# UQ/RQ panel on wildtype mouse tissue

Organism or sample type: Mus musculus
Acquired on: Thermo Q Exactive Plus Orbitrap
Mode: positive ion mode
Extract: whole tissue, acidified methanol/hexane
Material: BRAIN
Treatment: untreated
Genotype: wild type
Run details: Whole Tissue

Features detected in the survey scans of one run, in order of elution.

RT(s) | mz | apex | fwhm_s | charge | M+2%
258 | 842.570 | 2.8e4 | 7 | - | -
258 | 645.506 | 2.6e4 | 18 | - | -
258 | 617.500 | 2.4e4 | 4 | - | -
258 | 611.352 | 2.4e4 | 10 | - | -
259 | 902.699 | 9.5e4 | 18 | 1 | -
259 | 946.724 | 9.1e4 | 19 | - | -
259 | 893.720 | 8.9e4 | 14 | - | -
259 | 802.486 | 8.4e4 | 10 | - | -
259 | 935.710 | 8.2e4 | 6 | - | -
259 | 889.550 | 7.0e4 | 8 | - | -
259 | 990.750 | 6.8e4 | 19 | - | -
259 | 952.679 | 6.2e4 | 21 | 1 | -
259 | 620.595 | 6.0e4 | 3 | - | -
259 | 996.678 | 5.9e4 | 10 | 1 | -
259 | 883.700 | 5.7e4 | 11 | - | -
259 | 974.751 | 5.5e4 | 18 | - | -
259 | 930.736 | 5.5e4 | 7 | - | -
259 | 870.732 | 5.3e4 | 4 | - | -
259 | 965.629 | 5.2e4 | 14 | - | -
259 | 977.711 | 5.2e4 | 11 | 1 | 76
259 | 931.697 | 5.1e4 | 15 | - | -
259 | 886.718 | 5.1e4 | 13 | - | -
259 | 867.708 | 5.1e4 | 6 | - | -
259 | 739.649 | 4.8e4 | 4 | - | -
259 | 819.600 | 4.6e4 | 11 | - | -
259 | 892.688 | 4.3e4 | 14 | - | -
259 | 922.764 | 4.1e4 | 10 | - | -
259 | 882.674 | 4.1e4 | 2 | - | -
259 | 887.701 | 3.8e4 | 14 | - | -
259 | 898.751 | 3.8e4 | 9 | - | -
259 | 945.729 | 3.7e4 | 14 | - | -
259 | 940.743 | 3.5e4 | 6 | 1 | -
259 | 659.519 | 3.5e4 | 12 | - | -
259 | 707.470 | 3.5e4 | 12 | - | -
259 | 655.381 | 3.4e4 | 13 | - | -
259 | 877.580 | 3.4e4 | 17 | 1 | -
259 | 976.721 | 3.1e4 | 7 | - | -
259 | 649.421 | 3.0e4 | 4 | - | -
259 | 988.738 | 2.9e4 | 13 | 1 | -
259 | 915.704 | 2.8e4 | 6 | - | -
259 | 901.701 | 2.8e4 | 7 | - | -
259 | 765.530 | 2.8e4 | 6 | - | -
259 | 668.595 | 2.7e4 | 7 | - | -
259 | 622.443 | 2.7e4 | 12 | - | -
259 | 630.501 | 2.6e4 | 9 | - | -
259 | 948.727 | 2.6e4 | 11 | - | -
259 | 875.516 | 2.5e4 | 10 | - | -
259 | 961.713 | 2.5e4 | 3 | - | -
259 | 859.489 | 5.5e4 | 14 | - | -
259 | 913.734 | 4.4e4 | 6 | - | -
259 | 839.669 | 3.9e4 | 11 | - | -
259 | 771.603 | 3.2e4 | 6 | - | -
259 | 767.644 | 2.5e4 | 7 | - | -
259 | 622.536 | 2.4e4 | 10 | - | -
260 | 768.652 | 5.1e4 | 2 | - | -
260 | 970.721 | 4.7e4 | 12 | - | -
260 | 891.699 | 4.6e4 | 13 | - | -
260 | 624.556 | 3.4e4 | 4 | 1 | -
260 | 747.537 | 3.1e4 | 3 | - | -
260 | 793.536 | 2.6e4 | 4 | - | -
261 | 807.112 | 9.1e4 | 6 | 1 | -
261 | 694.604 | 4.5e4 | 5 | - | -
261 | 881.584 | 3.7e4 | 9 | - | -
261 | 724.486 | 3.5e4 | 6 | - | -
261 | 854.712 | 3.3e4 | 5 | - | -
261 | 900.692 | 3.1e4 | 7 | - | -
261 | 857.678 | 2.8e4 | 9 | - | -
261 | 901.558 | 2.7e4 | 3 | - | -
261 | 663.014 | 2.7e4 | 12 | - | -
261 | 717.570 | 2.6e4 | 10 | - | -
261 | 981.690 | 2.4e4 | 6 | - | -
261 | 924.612 | 8.0e4 | 18 | - | -
261 | 994.691 | 4.4e4 | 7 | - | -
261 | 975.734 | 4.4e4 | 18 | - | -
261 | 833.658 | 4.3e4 | 6 | - | -
261 | 885.587 | 4.0e4 | 13 | - | -
261 | 971.738 | 3.9e4 | 10 | - | -
261 | 721.053 | 3.4e4 | 11 | - | -
261 | 693.463 | 3.3e4 | 7 | - | -
261 | 933.557 | 3.3e4 | 14 | - | -
261 | 943.735 | 3.2e4 | 9 | - | -
261 | 627.406 | 2.6e4 | 2 | - | -
261 | 680.588 | 2.6e4 | 8 | - | -
263 | 769.517 | 7.8e4 | 2 | - | -
263 | 750.612 | 6.4e4 | 3 | - | -
263 | 711.430 | 3.3e4 | 4 | - | -
264 | 819.633 | 7.3e4 | 4 | - | -
264 | 851.685 | 5.9e4 | 4 | - | -
264 | 656.229 | 4.6e4 | 2 | - | -
264 | 928.605 | 4.5e4 | 9 | - | -
264 | 928.730 | 3.8e4 | 4 | - | -
264 | 932.687 | 3.6e4 | 10 | - | -
264 | 868.726 | 3.5e4 | 4 | - | -
264 | 919.543 | 3.4e4 | 3 | - | -
264 | 894.174 | 2.6e4 | 6 | - | -
264 | 889.523 | 6.9e4 | 3 | - | -
264 | 865.155 | 4.5e4 | 6 | 1 | -
264 | 616.605 | 4.0e4 | 6 | - | -
264 | 927.745 | 3.4e4 | 10 | - | -
264 | 940.758 | 3.3e4 | 7 | - | -
264 | 770.645 | 2.9e4 | 3 | - | -
266 | 627.403 | 3.2e4 | 6 | - | -
266 | 884.592 | 7.4e4 | 19 | - | -
266 | 852.698 | 5.0e4 | 8 | - | -
266 | 787.458 | 4.6e4 | 19 | - | -
266 | 930.742 | 4.2e4 | 2 | - | -
266 | 666.466 | 4.1e4 | 7 | - | -
266 | 729.526 | 3.7e4 | 5 | - | -
267 | 993.647 | 7.5e4 | 4 | - | -
267 | 889.543 | 6.3e4 | 3 | - | -
267 | 937.749 | 4.6e4 | 6 | - | -
267 | 831.487 | 4.1e4 | 12 | - | -
267 | 694.459 | 3.1e4 | 3 | - | -
267 | 671.425 | 3.0e4 | 9 | - | -
267 | 759.467 | 3.0e4 | 17 | - | -
267 | 751.490 | 2.7e4 | 4 | - | -
267 | 772.438 | 2.7e4 | 12 | - | -
267 | 701.399 | 2.5e4 | 10 | - | -
267 | 973.756 | 4.8e4 | 12 | - | -
268 | 680.608 | 4.7e4 | 6 | - | -
268 | 668.609 | 2.7e4 | 7 | - | -
269 | 912.732 | 7.2e4 | 18 | - | -
269 | 938.762 | 5.8e4 | 3 | - | -
269 | 672.536 | 8.6e4 | 6 | - | -
269 | 683.373 | 8.0e4 | 19 | - | -
269 | 715.449 | 4.6e4 | 15 | - | -
270 | 773.558 | 5.0e4 | 4 | - | -
270 | 915.715 | 9.2e4 | 8 | - | -
270 | 617.606 | 8.6e4 | 3 | - | -
270 | 968.662 | 8.4e4 | 10 | - | -
270 | 679.470 | 7.9e4 | 3 | - | -
270 | 743.431 | 7.9e4 | 20 | - | -
270 | 641.617 | 7.1e4 | 5 | - | -
270 | 859.477 | 6.0e4 | 6 | - | -
270 | 677.473 | 5.1e4 | 7 | - | -
270 | 772.416 | 4.2e4 | 8 | - | -
271 | 839.139 | 9.7e4 | 3 | - | -
271 | 684.550 | 7.8e4 | 5 | - | -
271 | 667.645 | 7.4e4 | 4 | - | -
271 | 643.521 | 7.4e4 | 3 | - | -
271 | 649.461 | 6.2e4 | 5 | - | -
271 | 693.470 | 4.9e4 | 3 | - | -
271 | 605.407 | 4.0e4 | 8 | - | -
271 | 743.584 | 4.0e4 | 5 | - | -
272 | 655.387 | 5.3e4 | 14 | - | -
272 | 693.463 | 5.1e4 | 6 | - | -
272 | 924.621 | 8.6e4 | 5 | - | -
272 | 699.403 | 8.4e4 | 12 | - | -
272 | 607.392 | 7.9e4 | 3 | 1 | -
272 | 927.744 | 5.3e4 | 14 | - | -
272 | 707.478 | 4.1e4 | 19 | - | -
272 | 718.580 | 3.5e4 | 3 | - | -
273 | 938.779 | 8.6e4 | 2 | - | -
273 | 773.592 | 7.9e4 | 4 | - | -
273 | 954.797 | 7.4e4 | 6 | - | -
273 | 719.548 | 9.6e4 | 5 | - | -
273 | 845.700 | 9.6e4 | 7 | - | -
273 | 944.720 | 8.2e4 | 3 | - | -
273 | 860.720 | 6.2e4 | 4 | - | -
273 | 680.615 | 5.3e4 | 6 | - | -
273 | 613.511 | 4.4e4 | 3 | - | -
274 | 990.749 | 6.0e4 | 16 | - | -
274 | 974.737 | 5.8e4 | 2 | - | -
274 | 916.696 | 5.3e4 | 3 | - | -
274 | 678.605 | 3.9e4 | 3 | - | -
274 | 700.400 | 2.8e4 | 4 | - | -
274 | 617.514 | 2.7e4 | 5 | - | -
274 | 679.451 | 6.9e4 | 2 | - | -
274 | 754.633 | 6.2e4 | 3 | - | -
274 | 643.531 | 3.7e4 | 3 | - | -
274 | 608.578 | 3.5e4 | 4 | - | -
275 | 624.503 | 8.1e4 | 4 | 1 | -
275 | 959.745 | 5.7e4 | 4 | - | -
275 | 973.752 | 4.4e4 | 2 | - | -
275 | 996.671 | 3.9e4 | 5 | - | -
275 | 679.612 | 3.6e4 | 4 | - | -
275 | 778.570 | 3.0e4 | 5 | - | -
276 | 933.723 | 7.5e4 | 10 | - | -
276 | 944.736 | 6.7e4 | 9 | - | -
276 | 683.373 | 6.3e4 | 9 | - | -
276 | 787.458 | 6.2e4 | 10 | - | -
276 | 859.465 | 5.8e4 | 12 | - | -
276 | 930.749 | 5.1e4 | 10 | - | -
276 | 969.672 | 4.8e4 | 4 | - | -
276 | 890.556 | 4.3e4 | 5 | - | -
276 | 884.744 | 4.3e4 | 4 | - | -
276 | 728.415 | 4.0e4 | 3 | - | -
276 | 888.767 | 3.9e4 | 4 | - | -
276 | 903.543 | 3.5e4 | 4 | - | -
276 | 600.469 | 2.9e4 | 9 | - | -
276 | 841.569 | 5.3e4 | 4 | - | -
276 | 662.594 | 4.5e4 | 5 | - | -
276 | 901.697 | 2.9e4 | 13 | - | -
276 | 711.425 | 2.5e4 | 9 | - | -
278 | 857.649 | 3.6e4 | 4 | - | -
278 | 600.471 | 3.0e4 | 129 | - | -
278 | 688.610 | 2.7e4 | 4 | 1 | -
279 | 780.684 | 7.0e4 | 2 | - | -
279 | 916.746 | 6.4e4 | 3 | - | -
279 | 970.726 | 4.5e4 | 4 | - | -
279 | 886.732 | 4.4e4 | 13 | - | -
279 | 943.741 | 4.2e4 | 2 | - | -
279 | 720.653 | 4.1e4 | 7 | - | -
279 | 746.546 | 4.0e4 | 3 | - | -
279 | 885.741 | 4.0e4 | 4 | - | -
279 | 831.698 | 3.9e4 | 12 | - | -
279 | 922.595 | 3.6e4 | 17 | - | -
279 | 611.355 | 3.0e4 | 12 | - | -
279 | 722.657 | 2.8e4 | 4 | - | -
279 | 778.701 | 4.6e4 | 2 | - | -
279 | 853.696 | 4.4e4 | 11 | - | -
279 | 925.740 | 3.9e4 | 4 | - | -
279 | 871.744 | 3.3e4 | 2 | - | -
279 | 880.773 | 2.7e4 | 4 | - | -
279 | 721.643 | 2.5e4 | 4 | - | -
280 | 838.704 | 7.9e4 | 10 | 1 | -
280 | 872.724 | 6.0e4 | 8 | - | -
280 | 629.568 | 5.6e4 | 3 | - | -
280 | 618.559 | 5.0e4 | 6 | - | -
280 | 756.576 | 2.9e4 | 4 | - | -
281 | 679.449 | 8.7e4 | 4 | - | -
281 | 676.609 | 4.8e4 | 6 | 1 | -
281 | 804.680 | 4.4e4 | 5 | - | -
281 | 644.590 | 4.3e4 | 6 | - | -
281 | 748.557 | 2.6e4 | 6 | - | -
281 | 889.524 | 9.7e4 | 10 | - | -
281 | 902.696 | 9.4e4 | 19 | - | -
281 | 920.740 | 8.0e4 | 15 | - | -
281 | 815.443 | 7.9e4 | 32 | - | -
281 | 864.502 | 5.2e4 | 7 | - | -
281 | 973.763 | 4.8e4 | 26 | - | -
281 | 819.597 | 4.7e4 | 31 | - | -
281 | 831.480 | 4.6e4 | 13 | - | -
281 | 759.469 | 4.6e4 | 7 | - | -
281 | 991.626 | 4.6e4 | 16 | - | -
281 | 649.439 | 4.1e4 | 20 | - | -
281 | 921.588 | 4.1e4 | 12 | - | -
281 | 925.633 | 4.0e4 | 7 | - | -
281 | 933.559 | 3.7e4 | 10 | - | -
281 | 816.467 | 3.7e4 | 7 | - | -
281 | 772.436 | 3.4e4 | 12 | - | -
281 | 767.503 | 3.2e4 | 8 | - | -
281 | 860.495 | 3.2e4 | 8 | - | -
281 | 744.431 | 2.8e4 | 6 | - | -
281 | 627.397 | 2.6e4 | 12 | - | -
281 | 903.715 | 2.6e4 | 17 | - | -
282 | 993.606 | 9.8e4 | 30 | 1 | -
282 | 766.533 | 9.6e4 | 7 | - | -
282 | 771.423 | 8.9e4 | 4 | - | -
282 | 798.528 | 8.7e4 | 4 | - | -
282 | 721.506 | 8.3e4 | 5 | - | -
282 | 906.706 | 8.0e4 | 4 | - | -
282 | 946.728 | 7.7e4 | 34 | 1 | -
282 | 884.591 | 7.5e4 | 12 | - | -
282 | 820.463 | 6.9e4 | 5 | - | -
282 | 733.424 | 6.5e4 | 2 | - | -
282 | 908.685 | 6.4e4 | 4 | - | -
282 | 775.572 | 6.2e4 | 6 | - | -
282 | 791.539 | 6.1e4 | 9 | - | -
282 | 614.627 | 5.4e4 | 10 | - | -
282 | 633.649 | 5.4e4 | 7 | - | -
282 | 996.689 | 5.3e4 | 17 | - | -
282 | 881.611 | 4.3e4 | 10 | - | -
282 | 680.239 | 4.1e4 | 2 | - | -
282 | 706.487 | 4.0e4 | 9 | - | -
282 | 890.551 | 4.0e4 | 15 | - | -
282 | 749.543 | 3.4e4 | 4 | - | -
282 | 708.253 | 3.3e4 | 3 | - | -
282 | 662.450 | 2.8e4 | 7 | - | -
282 | 694.489 | 2.7e4 | 6 | - | -
282 | 875.508 | 2.5e4 | 9 | - | -
282 | 780.554 | 2.5e4 | 4 | - | -
282 | 779.560 | 2.4e4 | 9 | - | -
282 | 708.311 | 2.4e4 | 3 | - | -
282 | 629.316 | 2.4e4 | 10 | - | -
282 | 807.405 | 8.4e4 | 3 | - | -
282 | 806.406 | 7.0e4 | 3 | - | -
282 | 934.745 | 6.2e4 | 5 | - | -
282 | 797.378 | 6.2e4 | 3 | 1 | -
282 | 776.572 | 6.0e4 | 106 | 1 | -
282 | 775.032 | 3.3e4 | 2 | - | -
282 | 766.381 | 2.8e4 | 3 | - | -
283 | 929.745 | 3.7e4 | 5 | - | -
283 | 939.769 | 3.5e4 | 9 | - | -
283 | 948.750 | 2.8e4 | 4 | - | -
283 | 748.541 | 2.7e4 | 7 | - | -
284 | 937.759 | 5.7e4 | 7 | - | -
284 | 846.665 | 4.3e4 | 6 | 1 | -
284 | 871.724 | 3.4e4 | 8 | - | -
284 | 674.510 | 3.2e4 | 2 | - | -
284 | 925.731 | 4.8e4 | 9 | 1 | -
284 | 793.685 | 4.3e4 | 5 | - | -
284 | 757.589 | 3.9e4 | 2 | - | -
285 | 600.557 | 2.9e4 | 5 | - | -
285 | 690.629 | 6.3e4 | 6 | 1 | -
285 | 842.712 | 6.0e4 | 22 | - | -
285 | 658.602 | 4.7e4 | 4 | 1 | 24
285 | 817.696 | 3.1e4 | 4 | - | -
285 | 844.702 | 2.4e4 | 11 | - | -
286 | 929.760 | 3.6e4 | 15 | - | -
286 | 957.742 | 3.3e4 | 7 | - | -
287 | 923.629 | 9.0e4 | 6 | - | -
287 | 867.688 | 6.9e4 | 7 | - | -
287 | 823.656 | 5.4e4 | 12 | - | -
287 | 820.477 | 4.1e4 | 3 | - | -
287 | 915.733 | 4.1e4 | 6 | - | -
287 | 970.730 | 3.4e4 | 10 | - | -
287 | 841.696 | 2.6e4 | 34 | - | -
287 | 765.523 | 2.6e4 | 4 | - | -
287 | 847.657 | 2.5e4 | 4 | - | -
287 | 837.710 | 6.6e4 | 13 | - | -
287 | 919.736 | 6.2e4 | 6 | - | -
287 | 615.579 | 6.1e4 | 10 | - | -
287 | 815.709 | 6.0e4 | 7 | - | -
287 | 827.693 | 5.1e4 | 6 | - | -
287 | 843.723 | 4.2e4 | 15 | - | -
287 | 729.557 | 3.5e4 | 5 | - | -
287 | 945.744 | 3.1e4 | 6 | - | -
287 | 755.579 | 3.0e4 | 4 | - | -
287 | 668.630 | 2.8e4 | 14 | - | -
287 | 747.577 | 2.6e4 | 6 | - | -
288 | 628.602 | 5.2e4 | 14 | 1 | -
288 | 941.747 | 5.1e4 | 7 | 1 | 63
288 | 918.726 | 4.9e4 | 7 | - | -
288 | 748.684 | 4.7e4 | 6 | - | -
288 | 732.556 | 4.7e4 | 67 | - | -
288 | 808.707 | 4.0e4 | 3 | - | -
288 | 899.753 | 3.2e4 | 10 | - | -
288 | 614.483 | 2.6e4 | 17 | - | -
289 | 891.699 | 4.6e4 | 5 | - | -
289 | 701.394 | 2.8e4 | 27 | - | -
289 | 889.705 | 2.4e4 | 6 | - | -
289 | 624.608 | 4.4e4 | 10 | - | -
289 | 913.745 | 3.7e4 | 5 | - | -
289 | 614.576 | 3.4e4 | 5 | - | -
289 | 792.558 | 3.1e4 | 7 | - | -
289 | 809.685 | 2.6e4 | 6 | - | -
290 | 620.597 | 5.4e4 | 6 | 1 | 20
290 | 858.679 | 7.7e4 | 6 | - | -
290 | 864.646 | 6.8e4 | 14 | - | -
290 | 815.440 | 6.7e4 | 15 | - | -
290 | 952.675 | 5.6e4 | 6 | - | -
290 | 633.645 | 4.7e4 | 12 | - | -
290 | 865.676 | 4.4e4 | 2 | - | -
290 | 884.714 | 4.3e4 | 33 | - | -
290 | 728.416 | 3.7e4 | 26 | - | -
290 | 925.635 | 3.3e4 | 6 | - | -
290 | 672.617 | 3.2e4 | 6 | 1 | -
290 | 947.591 | 3.2e4 | 7 | - | -
290 | 945.761 | 3.1e4 | 4 | - | -
290 | 837.554 | 3.1e4 | 3 | - | -
290 | 934.720 | 3.0e4 | 6 | - | -
290 | 847.646 | 2.9e4 | 4 | - | -
290 | 872.748 | 2.8e4 | 5 | - | -
290 | 881.603 | 2.8e4 | 8 | - | -
290 | 979.688 | 2.7e4 | 4 | - | -
290 | 924.775 | 2.6e4 | 13 | - | -
290 | 759.595 | 2.6e4 | 7 | - | -
290 | 692.462 | 2.5e4 | 2 | - | -
290 | 857.652 | 2.4e4 | 6 | - | -
291 | 764.641 | 5.9e4 | 2 | - | -
291 | 704.643 | 5.4e4 | 5 | 1 | -
291 | 769.591 | 4.8e4 | 5 | - | -
291 | 770.601 | 4.1e4 | 10 | - | -
291 | 751.511 | 4.0e4 | 7 | - | -
291 | 743.587 | 3.3e4 | 7 | - | -
291 | 738.632 | 3.1e4 | 4 | 1 | -
291 | 636.645 | 2.9e4 | 6 | - | -
291 | 887.720 | 2.8e4 | 10 | - | -
292 | 790.656 | 6.5e4 | 6 | - | -
292 | 827.700 | 5.2e4 | 15 | - | -
292 | 808.689 | 3.7e4 | 10 | - | -
292 | 859.694 | 3.5e4 | 12 | - | -
292 | 737.541 | 3.5e4 | 3 | - | -
292 | 811.557 | 4.3e4 | 4 | - | -
292 | 969.637 | 3.7e4 | 6 | - | -
292 | 729.537 | 3.4e4 | 12 | - | -
292 | 901.712 | 2.8e4 | 10 | - | -
292 | 900.695 | 2.5e4 | 4 | - | -
293 | 808.575 | 4.5e4 | 14 | - | -
293 | 768.548 | 3.3e4 | 14 | - | -
293 | 703.548 | 3.0e4 | 12 | - | -
293 | 838.551 | 2.8e4 | 14 | 1 | -
293 | 856.731 | 3.0e4 | 10 | - | -
294 | 835.570 | 5.5e4 | 12 | - | -
294 | 746.574 | 4.8e4 | 14 | - | -
294 | 994.687 | 4.3e4 | 6 | - | -
294 | 693.457 | 3.0e4 | 18 | - | -
294 | 649.431 | 2.9e4 | 9 | - | -
294 | 816.469 | 2.8e4 | 55 | - | -
294 | 627.400 | 2.6e4 | 7 | 1 | -
294 | 940.764 | 2.4e4 | 7 | - | -
295 | 602.579 | 8.9e4 | 6 | - | -
295 | 639.340 | 4.1e4 | 32 | - | -
295 | 836.557 | 4.1e4 | 7 | - | -
295 | 754.527 | 3.8e4 | 8 | - | -
295 | 607.530 | 3.6e4 | 4 | - | -
295 | 774.576 | 3.0e4 | 15 | - | -
295 | 660.615 | 8.6e4 | 5 | 1 | 18
295 | 998.289 | 8.2e4 | 3 | 1 | -
